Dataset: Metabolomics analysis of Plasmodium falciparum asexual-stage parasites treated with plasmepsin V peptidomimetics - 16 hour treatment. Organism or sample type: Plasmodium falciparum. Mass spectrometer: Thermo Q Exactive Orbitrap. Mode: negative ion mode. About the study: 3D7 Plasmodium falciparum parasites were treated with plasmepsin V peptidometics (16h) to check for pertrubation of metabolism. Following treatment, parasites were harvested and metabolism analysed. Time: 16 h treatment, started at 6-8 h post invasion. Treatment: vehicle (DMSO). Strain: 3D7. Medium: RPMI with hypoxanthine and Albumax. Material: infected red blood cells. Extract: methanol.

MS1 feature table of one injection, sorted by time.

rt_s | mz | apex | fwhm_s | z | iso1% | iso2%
958 | 317.147 | 8.4e4 | 8 | - | - | -
958 | 161.046 | 7.5e4 | 24 | - | - | -
958 | 858.499 | 7.3e4 | 12 | - | - | -
958 | 713.477 | 7.0e4 | 18 | - | - | -
958 | 96.976 | 6.2e4 | 16 | - | - | -
958 | 290.804 | 5.4e4 | 15 | - | - | -
959 | 508.726 | 1.7e5 | 19 | - | - | -
959 | 334.838 | 1.1e5 | 17 | - | - | -
959 | 474.751 | 9.9e4 | 19 | - | - | -
959 | 174.918 | 9.1e4 | 13 | - | - | -
959 | 96.959 | 8.8e4 | 13 | - | - | -
959 | 448.726 | 7.9e4 | 18 | - | - | -
959 | 160.928 | 7.8e4 | 5 | - | - | -
960 | 214.892 | 2.6e5 | 10 | - | - | -
960 | 374.793 | 2.3e5 | 21 | - | - | -
960 | 444.747 | 2.3e5 | 12 | - | - | -
960 | 310.813 | 2.3e5 | 13 | - | - | -
960 | 136.924 | 1.7e5 | 15 | - | - | -
960 | 620.616 | 1.6e5 | 15 | - | - | -
960 | 236.881 | 1.5e5 | 17 | - | - | -
960 | 466.813 | 1.1e5 | 9 | - | - | -
960 | 716.614 | 1.0e5 | 12 | - | - | -
960 | 333.060 | 9.9e4 | 12 | - | - | -
960 | 410.770 | 9.2e4 | 12 | - | - | -
960 | 154.934 | 9.0e4 | 14 | - | - | -
960 | 830.482 | 8.8e4 | 10 | - | - | -
960 | 98.974 | 8.3e4 | 13 | - | - | -
960 | 366.779 | 8.2e4 | 12 | - | - | -
960 | 512.708 | 7.7e4 | 17 | - | - | -
960 | 832.480 | 7.1e4 | 7 | - | - | -
960 | 930.442 | 6.5e4 | 9 | - | - | -
960 | 720.574 | 5.9e4 | 16 | - | - | -
960 | 638.610 | 5.8e4 | 7 | 1 | 62 | -
960 | 1032.383 | 5.6e4 | 8 | - | - | -
960 | 276.834 | 5.6e4 | 6 | - | - | -
960 | 722.565 | 5.6e4 | 8 | - | - | -
960 | 388.781 | 5.6e4 | 6 | - | - | -
960 | 504.691 | 5.5e4 | 6 | - | - | -
960 | 346.770 | 5.4e4 | 9 | - | - | -
960 | 155.066 | 5.3e4 | 5 | - | - | -
960 | 394.955 | 5.1e4 | 11 | - | - | -
960 | 160.976 | 5.1e4 | 6 | - | - | -
960 | 160.968 | 5.0e4 | 8 | - | - | -
960 | 724.557 | 4.8e4 | 8 | - | - | -
960 | 653.607 | 4.7e4 | 3 | - | - | -
961 | 580.681 | 2.2e5 | 10 | - | - | -
961 | 446.724 | 2.1e5 | 22 | - | - | -
961 | 364.781 | 2.0e5 | 15 | - | - | -
961 | 618.637 | 1.9e5 | 12 | 1 | 26 | -
961 | 482.703 | 1.9e5 | 14 | - | - | -
961 | 254.846 | 1.7e5 | 11 | - | - | -
961 | 656.593 | 1.7e5 | 13 | - | - | -
961 | 582.658 | 1.6e5 | 15 | - | - | -
961 | 234.899 | 1.5e5 | 11 | - | - | -
961 | 504.768 | 1.5e5 | 9 | - | - | -
961 | 292.924 | 1.3e5 | 8 | - | - | -
961 | 330.803 | 1.2e5 | 20 | - | - | -
961 | 502.692 | 1.1e5 | 20 | - | - | -
961 | 658.588 | 1.0e5 | 11 | - | - | -
961 | 538.670 | 9.2e4 | 13 | - | - | -
961 | 678.658 | 8.4e4 | 10 | - | - | -
961 | 820.532 | 8.2e4 | 19 | - | - | -
961 | 856.509 | 8.2e4 | 15 | - | - | -
961 | 428.857 | 8.1e4 | 7 | - | - | -
961 | 213.908 | 7.9e4 | 6 | - | - | -
961 | 792.526 | 7.6e4 | 9 | - | - | -
961 | 794.517 | 7.3e4 | 10 | - | - | -
961 | 370.834 | 7.2e4 | 10 | - | - | -
961 | 551.666 | 6.8e4 | 7 | - | - | -
961 | 782.576 | 6.7e4 | 13 | - | - | -
961 | 608.684 | 6.6e4 | 6 | - | - | -
961 | 822.523 | 6.4e4 | 18 | - | - | -
961 | 966.416 | 6.4e4 | 8 | - | - | -
961 | 968.411 | 5.6e4 | 7 | - | - | -
961 | 506.746 | 5.2e4 | 7 | - | - | -
961 | 549.306 | 5.2e4 | 11 | - | - | -
961 | 892.489 | 5.1e4 | 8 | - | - | -
961 | 178.916 | 1.6e5 | 15 | - | - | -
961 | 542.725 | 1.5e5 | 10 | - | - | -
961 | 754.571 | 9.9e4 | 9 | - | - | -
961 | 544.701 | 9.5e4 | 14 | - | - | -
961 | 684.599 | 8.7e4 | 34 | - | - | -
961 | 622.614 | 7.9e4 | 16 | - | - | -
961 | 484.702 | 7.1e4 | 10 | - | - | -
961 | 640.702 | 6.8e4 | 9 | - | - | -
961 | 357.000 | 5.4e4 | 7 | - | - | -
961 | 237.125 | 5.4e4 | 7 | - | - | -
961 | 531.690 | 4.8e4 | 5 | - | - | -
961 | 928.459 | 4.6e4 | 4 | - | - | -
962 | 756.561 | 9.3e4 | 11 | - | - | -
962 | 290.849 | 6.2e4 | 12 | - | - | -
962 | 532.687 | 6.0e4 | 6 | - | - | -
962 | 463.726 | 5.5e4 | 11 | 1 | 38 | -
962 | 725.558 | 5.2e4 | 6 | - | - | -
962 | 174.947 | 5.0e4 | 12 | - | - | -
963 | 584.638 | 1.6e5 | 27 | - | - | -
963 | 758.540 | 7.4e4 | 9 | - | - | -
963 | 261.138 | 6.7e4 | 13 | - | - | -
963 | 682.620 | 4.8e4 | 13 | - | - | -
964 | 134.047 | 1.5e5 | 19 | - | - | -
964 | 994.424 | 5.0e4 | 10 | - | - | -
964 | 233.103 | 4.8e4 | 309 | - | - | -
964 | 483.009 | 4.5e4 | 14 | - | - | -
965 | 224.166 | 1.5e5 | 139 | - | - | -
965 | 116.951 | 9.2e4 | 20 | - | - | -
965 | 784.558 | 8.6e4 | 34 | - | - | -
965 | 96.980 | 7.1e4 | 6 | - | - | -
965 | 796.507 | 4.6e4 | 8 | - | - | -
966 | 586.637 | 7.9e4 | 28 | - | - | -
966 | 468.715 | 7.2e4 | 55 | - | - | -
967 | 646.641 | 7.7e4 | 27 | - | - | -
967 | 597.658 | 4.8e4 | 22 | - | - | -
967 | 193.036 | 4.7e4 | 11 | - | - | -
968 | 445.054 | 1.7e5 | 15 | 1 | 19 | -
968 | 746.598 | 7.8e4 | 40 | - | - | -
968 | 629.650 | 4.6e4 | 8 | - | - | -
969 | 647.636 | 4.6e4 | 13 | - | - | -
969 | 628.654 | 4.5e4 | 8 | - | - | -
970 | 101.024 | 1.6e5 | 17 | - | - | -
970 | 116.976 | 9.1e4 | 13 | - | - | -
970 | 160.972 | 7.6e4 | 13 | - | - | -
971 | 116.945 | 1.4e5 | 6 | - | - | -
971 | 160.926 | 9.8e4 | 6 | - | - | -
971 | 182.970 | 5.8e4 | 13 | - | - | -
971 | 119.050 | 4.8e4 | 8 | - | - | -
971 | 560.687 | 4.7e4 | 24 | - | - | -
972 | 786.547 | 7.1e4 | 19 | - | - | -
973 | 686.587 | 6.3e4 | 41 | - | - | -
973 | 191.056 | 5.7e4 | 13 | - | - | -
973 | 524.714 | 5.5e4 | 40 | - | - | -
974 | 612.656 | 7.4e4 | 11 | - | - | -
974 | 523.720 | 5.9e4 | 34 | - | - | -
974 | 848.538 | 4.7e4 | 34 | - | - | -
976 | 710.622 | 1.2e5 | 44 | 1 | 44 | -
976 | 578.676 | 4.8e4 | 15 | - | - | -
977 | 548.660 | 1.4e5 | 46 | - | - | -
977 | 116.968 | 8.2e4 | 20 | - | - | -
977 | 542.700 | 5.4e4 | 20 | - | - | -
977 | 660.646 | 5.2e4 | 21 | - | - | -
978 | 676.644 | 8.5e4 | 35 | - | - | -
978 | 97.984 | 7.2e4 | 4 | - | - | -
978 | 886.497 | 6.0e4 | 27 | - | - | -
978 | 260.125 | 4.8e4 | 16 | - | - | -
978 | 555.714 | 4.7e4 | 14 | - | - | -
979 | 748.582 | 1.1e5 | 45 | - | - | -
979 | 160.968 | 5.1e4 | 16 | - | - | -
979 | 642.660 | 5.1e4 | 19 | - | - | -
979 | 525.712 | 5.0e4 | 5 | - | - | -
980 | 643.653 | 5.6e4 | 5 | - | - | -
980 | 614.642 | 5.3e4 | 34 | - | - | -
980 | 624.672 | 4.9e4 | 30 | - | - | -
981 | 474.726 | 1.5e5 | 44 | - | - | -
981 | 650.614 | 8.3e4 | 30 | - | - | -
981 | 736.646 | 7.9e4 | 34 | - | - | -
981 | 432.737 | 7.5e4 | 47 | - | - | -
981 | 774.610 | 5.9e4 | 34 | - | - | -
981 | 592.680 | 5.1e4 | 21 | - | - | -
982 | 611.662 | 5.1e4 | 9 | - | - | -
982 | 812.564 | 4.9e4 | 18 | - | - | -
983 | 648.620 | 1.1e5 | 43 | - | - | -
983 | 598.732 | 8.1e4 | 43 | - | - | -
983 | 116.953 | 5.3e4 | 23 | - | - | -
984 | 536.730 | 2.4e5 | 49 | 1 | 18 | 49
984 | 738.643 | 6.0e4 | 10 | - | - | -
984 | 810.582 | 4.9e4 | 14 | - | - | -
984 | 573.701 | 4.8e4 | 16 | - | - | -
985 | 269.088 | 1.6e5 | 17 | 1 | 8 | -
985 | 116.946 | 9.5e4 | 22 | - | - | -
985 | 500.773 | 4.8e4 | 45 | - | - | -
986 | 636.689 | 1.6e5 | 44 | 1 | 17 | 54
986 | 714.603 | 6.5e4 | 25 | - | - | -
986 | 116.973 | 6.1e4 | 9 | - | - | -
987 | 512.684 | 1.4e5 | 45 | - | - | -
987 | 610.665 | 1.3e5 | 42 | - | - | -
987 | 672.665 | 1.2e5 | 51 | - | - | -
987 | 476.726 | 7.4e4 | 47 | - | - | -
987 | 650.604 | 6.7e4 | 9 | - | - | -
988 | 674.649 | 1.3e5 | 39 | 1 | 30 | -
988 | 750.573 | 6.1e4 | 41 | - | - | -
989 | 514.681 | 8.3e4 | 39 | - | - | -
989 | 543.696 | 5.4e4 | 9 | - | - | -
990 | 712.610 | 1.1e5 | 31 | - | - | -
990 | 576.685 | 7.0e4 | 32 | - | - | -
990 | 170.970 | 4.9e4 | 12 | - | - | -
991 | 430.739 | 1.4e5 | 49 | - | - | -
991 | 203.067 | 1.1e5 | 13 | - | - | -
993 | 574.688 | 1.4e5 | 38 | - | - | -
993 | 612.645 | 1.0e5 | 34 | - | - | -
993 | 132.996 | 6.1e4 | 12 | - | - | -
994 | 319.044 | 1.9e5 | 26 | 1 | 13 | -
994 | 116.944 | 5.6e4 | 11 | - | - | -
997 | 282.021 | 8.0e4 | 14 | 2 | 23 | -
998 | 603.004 | 1.1e5 | 16 | 1 | 18 | -
999 | 261.029 | 1.4e5 | 15 | - | - | -
999 | 116.973 | 7.2e4 | 6 | - | - | -
999 | 160.972 | 5.9e4 | 4 | - | - | -
1002 | 116.976 | 9.0e4 | 4 | - | - | -
1002 | 160.975 | 6.6e4 | 4 | - | - | -
1002 | 160.927 | 4.8e4 | 6 | - | - | -
1006 | 532.686 | 4.6e4 | 41 | - | - | -
1008 | 742.070 | 1.4e5 | 17 | - | - | -
1008 | 189.052 | 6.4e4 | 16 | - | - | -
1010 | 349.055 | 5.9e4 | 24 | - | - | -
1016 | 296.979 | 4.6e4 | 16 | - | - | -
1017 | 161.046 | 6.6e4 | 26 | - | - | -
1019 | 279.013 | 7.3e4 | 14 | - | - | -
1020 | 316.969 | 6.5e4 | 13 | - | - | -
1020 | 354.925 | 5.0e4 | 14 | - | - | -
1020 | 352.945 | 4.7e4 | 13 | - | - | -
1021 | 359.120 | 6.2e4 | 10 | - | - | -
1025 | 420.800 | 8.0e4 | 44 | - | - | -
1028 | 320.845 | 9.7e4 | 55 | - | - | -
1028 | 394.776 | 6.3e4 | 44 | - | - | -
1029 | 276.854 | 1.2e5 | 59 | - | - | -
1030 | 358.800 | 9.6e4 | 55 | - | - | -
1030 | 312.832 | 6.5e4 | 47 | - | - | -
1033 | 356.821 | 6.9e4 | 59 | - | - | -
1034 | 175.036 | 2.3e5 | 14 | 1 | 6 | -
1035 | 132.030 | 1.0e5 | 16 | - | - | -
1036 | 511.955 | 4.9e4 | 11 | - | - | -
1038 | 241.012 | 1.3e5 | 14 | 1 | 7 | -
1038 | 413.978 | 8.1e4 | 12 | 1 | 19 | 24
1039 | 376.023 | 1.6e5 | 13 | 1 | 14 | 15
1041 | 515.330 | 2.4e5 | 88 | 1 | 17 | -
1041 | 489.305 | 1.7e5 | 80 | - | - | -
1041 | 488.309 | 1.5e5 | 79 | - | - | -
1041 | 713.477 | 7.9e4 | 21 | - | - | -
1041 | 247.058 | 4.7e4 | 13 | - | - | -
1042 | 725.014 | 1.3e5 | 14 | 1 | 28 | 37
1042 | 785.037 | 8.8e4 | 15 | 1 | 29 | -
1043 | 747.080 | 1.1e5 | 15 | 1 | 25 | 27
1044 | 687.059 | 2.1e5 | 15 | 1 | 33 | 27
1044 | 709.126 | 8.9e4 | 13 | 1 | 26 | -
1044 | 671.083 | 8.7e4 | 14 | 1 | 31 | -
1044 | 709.038 | 6.6e4 | 15 | - | - | -
1045 | 822.992 | 5.7e4 | 15 | 1 | 38 | 62
1045 | 490.307 | 5.6e4 | 58 | - | - | -
1046 | 633.129 | 9.3e4 | 15 | - | - | -
1049 | 254.863 | 1.1e5 | 69 | - | - | -
1052 | 222.942 | 1.3e5 | 19 | - | - | -
1053 | 156.952 | 5.9e4 | 71 | - | - | -
1053 | 222.885 | 5.3e4 | 75 | - | - | -
1054 | 203.104 | 1.0e5 | 15 | - | - | -
1054 | 320.920 | 5.1e4 | 18 | - | - | -
1055 | 138.942 | 1.7e5 | 82 | - | - | -
1055 | 317.147 | 9.9e4 | 16 | 1 | 16 | -
1055 | 236.024 | 9.0e4 | 15 | - | - | -
1055 | 266.011 | 4.6e4 | 72 | - | - | -
1056 | 256.864 | 1.9e5 | 62 | - | - | -
1057 | 90.971 | 1.1e5 | 39 | - | - | -
1057 | 206.968 | 4.5e4 | 23 | - | - | -
1058 | 290.839 | 6.2e4 | 41 | - | - | -
1060 | 232.903 | 1.6e5 | 69 | - | - | -
1063 | 292.842 | 8.1e4 | 48 | - | - | -
1064 | 260.125 | 7.1e4 | 15 | - | - | -
1065 | 174.918 | 2.3e5 | 53 | - | - | -
1065 | 247.058 | 1.3e5 | 14 | 1 | 9 | -
1067 | 200.942 | 9.1e4 | 82 | - | - | -
1070 | 240.891 | 1.0e5 | 41 | - | - | -
1072 | 172.917 | 2.4e5 | 79 | - | - | -
1072 | 505.989 | 1.3e5 | 86 | - | - | -
1072 | 260.880 | 6.3e4 | 47 | - | - | -
1073 | 208.894 | 1.3e5 | 50 | - | - | -
1073 | 174.947 | 1.2e5 | 62 | - | - | -
1073 | 96.960 | 1.1e5 | 11 | - | - | -
1073 | 236.874 | 7.8e4 | 40 | - | - | -
1073 | 176.936 | 7.8e4 | 61 | - | - | -
1073 | 270.849 | 5.4e4 | 50 | - | - | -
1073 | 588.076 | 5.4e4 | 13 | - | - | -
1075 | 194.947 | 1.8e5 | 73 | - | - | -
1075 | 308.059 | 5.7e4 | 47 | - | - | -
1077 | 204.914 | 1.5e5 | 50 | - | - | -
1077 | 276.868 | 5.1e4 | 33 | - | - | -
1078 | 180.952 | 6.7e4 | 54 | - | - | -
1079 | 216.929 | 1.2e5 | 42 | - | - | -
1079 | 274.866 | 7.4e4 | 47 | - | - | -
1079 | 172.958 | 6.1e4 | 53 | - | - | -
1080 | 100.986 | 1.7e5 | 80 | - | - | -
1081 | 136.962 | 6.4e4 | 54 | - | - | -
1082 | 158.944 | 8.3e4 | 48 | - | - | -
1084 | 96.960 | 2.6e5 | 11 | - | - | -
1093 | 254.875 | 7.7e4 | 37 | - | - | -
1093 | 190.883 | 4.6e4 | 38 | - | - | -
1096 | 264.942 | 8.0e4 | 31 | - | - | -
1096 | 542.328 | 6.8e4 | 27 | - | - | -
1099 | 232.893 | 1.1e5 | 87 | - | - | -
1099 | 98.956 | 5.2e4 | 11 | - | - | -
1108 | 312.950 | 6.8e4 | 14 | - | - | -
1108 | 275.018 | 6.5e4 | 25 | - | - | -
1109 | 388.935 | 1.2e5 | 13 | - | - | -
1109 | 413.998 | 5.6e4 | 16 | - | - | -
1110 | 398.026 | 5.0e4 | 14 | - | - | -
1111 | 392.017 | 1.6e5 | 16 | 1 | 13 | 14
1111 | 176.527 | 1.6e5 | 14 | 2 | 14 | -
1111 | 604.071 | 6.4e4 | 14 | - | - | -
1112 | 376.044 | 2.5e5 | 15 | 1 | 14 | -
1112 | 489.984 | 1.8e5 | 14 | - | - | -
1112 | 282.953 | 1.2e5 | 18 | - | - | -
1112 | 511.965 | 8.6e4 | 16 | 1 | 8 | -
1113 | 452.029 | 2.6e5 | 14 | 1 | 16 | 14
1113 | 474.012 | 2.3e5 | 15 | 1 | 14 | 11
1113 | 495.995 | 5.3e4 | 15 | - | - | -
1113 | 593.965 | 5.3e4 | 14 | - | - | -
1113 | 272.914 | 4.6e4 | 21 | - | - | -
1114 | 186.965 | 1.0e5 | 29 | - | - | -
1114 | 587.952 | 9.5e4 | 12 | 1 | 16 | 23
1114 | 609.937 | 7.9e4 | 14 | - | - | -
1114 | 152.987 | 5.2e4 | 42 | - | - | -
1114 | 777.467 | 4.8e4 | 29 | - | - | -
1114 | 709.133 | 4.6e4 | 9 | - | - | -
1115 | 571.980 | 8.2e4 | 15 | - | - | -
1115 | 323.128 | 1.5e5 | 25 | - | - | -
1116 | 200.987 | 9.7e4 | 57 | - | - | -
1116 | 196.932 | 6.3e4 | 16 | - | - | -
1116 | 270.926 | 6.1e4 | 23 | - | - | -
1118 | 196.924 | 2.8e5 | 16 | - | - | -
1118 | 246.977 | 6.1e4 | 16 | - | - | -
1118 | 330.845 | 5.4e4 | 10 | - | - | -
1118 | 195.927 | 5.1e4 | 13 | - | - | -
1119 | 134.916 | 2.6e5 | 51 | - | - | -
1119 | 98.956 | 1.2e5 | 24 | - | - | -
1119 | 173.009 | 9.3e4 | 13 | - | - | -
1119 | 352.833 | 8.6e4 | 18 | - | - | -
1119 | 404.044 | 7.5e4 | 37 | 1 | 20 | -
1119 | 336.859 | 7.3e4 | 15 | - | - | -
1119 | 218.905 | 7.1e4 | 21 | - | - | -
1119 | 138.971 | 2.3e5 | 34 | - | - | -
1119 | 174.938 | 2.1e5 | 22 | - | - | -
1119 | 472.784 | 5.9e4 | 9 | - | - | -
1119 | 234.880 | 5.9e4 | 18 | - | - | -
1119 | 136.940 | 5.4e4 | 47 | - | - | -
1119 | 450.802 | 4.8e4 | 9 | - | - | -
1120 | 314.877 | 8.8e4 | 13 | - | - | -
1120 | 330.852 | 7.6e4 | 14 | - | - | -
1121 | 174.909 | 1.3e5 | 59 | - | - | -
1121 | 232.874 | 8.7e4 | 22 | - | - | -
1123 | 216.919 | 2.1e5 | 93 | - | - | -
1123 | 308.047 | 8.5e4 | 35 | 1 | 8 | 15
1123 | 208.938 | 5.9e4 | 30 | - | - | -
1124 | 180.943 | 5.0e4 | 55 | - | - | -
1125 | 158.935 | 1.3e5 | 103 | - | - | -
1126 | 238.901 | 5.7e4 | 77 | - | - | -
1127 | 192.910 | 1.2e5 | 217 | - | - | -
1128 | 208.884 | 6.8e4 | 73 | - | - | -
1129 | 315.157 | 5.8e4 | 27 | - | - | -
1131 | 175.025 | 4.8e4 | 21 | - | - | -
1134 | 90.971 | 1.7e5 | 6 | - | - | -
1135 | 541.324 | 2.8e5 | 37 | 1 | 31 | 7
1141 | 422.088 | 1.5e5 | 14 | 1 | 19 | 4
1143 | 304.079 | 9.0e4 | 14 | 1 | 20 | -
1143 | 216.929 | 7.9e4 | 105 | - | - | -
1153 | 90.971 | 2.0e5 | 18 | - | - | -
1155 | 240.891 | 4.9e4 | 93 | - | - | -
1159 | 261.138 | 4.9e4 | 100 | - | - | -
1167 | 172.958 | 7.9e4 | 128 | - | - | -
1169 | 204.914 | 1.1e5 | 110 | - | - | -
1170 | 90.971 | 2.2e5 | 20 | - | - | -
1175 | 136.962 | 6.4e4 | 135 | - | - | -
1177 | 158.944 | 1.0e5 | 142 | - | - | -
1183 | 489.306 | 9.7e4 | 121 | - | - | -
1185 | 569.266 | 4.7e4 | 122 | - | - | -
1187 | 90.971 | 2.5e5 | 21 | - | - | -
1188 | 100.986 | 2.0e5 | 91 | - | - | -
1189 | 144.976 | 1.2e5 | 295 | - | - | -
1189 | 184.968 | 8.5e4 | 160 | - | - | -
1189 | 473.312 | 5.7e4 | 107 | - | - | -
1190 | 579.028 | 7.7e4 | 13 | 1 | 20 | -
1190 | 188.940 | 6.3e4 | 130 | - | - | -
1191 | 294.180 | 4.9e4 | 280 | - | - | -
1192 | 224.917 | 5.0e4 | 99 | - | - | -
1195 | 122.968 | 9.0e4 | 161 | - | - | -
1195 | 488.309 | 8.8e4 | 117 | - | - | -
1196 | 118.952 | 6.4e4 | 126 | - | - | -
1199 | 152.927 | 2.5e5 | 199 | - | - | -
1200 | 258.893 | 7.1e4 | 146 | - | - | -
1203 | 140.978 | 6.4e4 | 160 | - | - | -
1205 | 100.986 | 1.9e5 | 18 | - | - | -
1211 | 192.920 | 1.8e5 | 185 | - | - | -
1211 | 100.986 | 1.8e5 | 29 | - | - | -
1215 | 360.972 | 5.4e4 | 95 | - | - | -
1220 | 90.971 | 2.7e5 | 9 | - | - | -
1227 | 90.971 | 2.7e5 | 7 | - | - | -
1229 | 88.988 | 7.7e4 | 4 | - | - | -
1232 | 88.988 | 7.0e4 | 7 | - | - | -
1233 | 90.972 | 2.7e5 | 7 | - | - | -
1236 | 417.236 | 8.0e4 | 15 | 1 | 22 | -
1237 | 96.970 | 2.7e5 | 17 | - | - | -
1240 | 320.063 | 6.9e4 | 8 | 1 | 19 | -
1251 | 246.942 | 5.7e4 | 8 | - | - | -
1256 | 96.970 | 2.4e5 | 8 | - | - | -
1262 | 140.966 | 5.8e4 | 178 | - | - | -
1267 | 262.907 | 4.7e4 | 156 | - | - | -
1270 | 96.970 | 2.2e5 | 84 | - | - | -
1271 | 222.915 | 2.1e5 | 166 | - | - | -
1279 | 292.869 | 5.2e4 | 130 | - | - | -
1280 | 249.146 | 7.0e4 | 12 | 1 | 15 | -
1292 | 306.167 | 5.4e4 | 11 | 1 | 19 | -
1292 | 226.886 | 5.3e4 | 81 | - | - | -
1300 | 272.864 | 5.3e4 | 98 | - | - | -
1302 | 188.955 | 6.4e4 | 80 | - | - | -
